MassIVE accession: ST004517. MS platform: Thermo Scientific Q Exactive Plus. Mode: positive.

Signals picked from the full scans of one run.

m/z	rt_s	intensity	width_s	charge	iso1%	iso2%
767.5111	820	5.6e5	2	-	-	-
373.2685	820	5.5e5	4	-	-	-
628.4250	821	1.4e6	5	1	36	-
405.3466	821	6.2e5	2	-	-	-
723.4846	821	1.3e6	3	1	32	-
644.4562	821	4.6e5	4	-	-	-
600.4302	822	8.6e5	4	1	24	-
700.4821	822	6.1e5	6	-	-	-
543.8977	822	6.0e5	6	2	34	-
270.2422	822	5.7e5	3	-	-	-
464.3123	823	3.2e6	3	1	24	-
679.4583	823	2.0e6	3	1	39	-
657.4766	823	1.7e6	3	1	34	-
716.5134	823	1.3e6	7	1	42	-
556.4040	823	1.1e6	4	1	29	-
572.3991	823	5.9e5	5	2	48	-
499.3713	824	1.1e6	9	2	61	-
521.3831	824	9.9e5	8	2	63	-
788.5698	824	8.4e5	6	1	52	-
635.4323	824	3.9e6	3	1	36	-
613.4507	824	3.1e6	3	1	38	-
550.3857	824	6.5e5	5	2	49	-
500.3589	825	9.4e5	3	-	-	-
149.0230	826	4.0e6	3	-	-	-
478.3465	826	1.9e6	4	2	56	-
297.2418	826	1.5e6	6	1	21	-
477.3572	826	1.0e6	7	2	51	-
301.1404	826	9.1e5	3	-	-	-
205.0854	826	9.1e5	2	-	-	-
269.2469	826	8.6e5	3	-	-	-
279.2313	826	7.9e5	4	-	-	-
607.3795	826	7.8e5	2	1	17	-
319.2235	826	6.1e5	4	-	-	-
528.3730	826	5.5e5	7	2	58	-
305.2104	827	3.0e6	3	-	-	-
676.4364	827	4.7e5	5	2	41	-
862.6067	827	4.7e5	7	1	54	-
479.3718	827	4.5e5	3	-	-	-
456.3336	828	3.6e6	3	2	46	-
791.1556	828	2.2e6	3	-	-	-
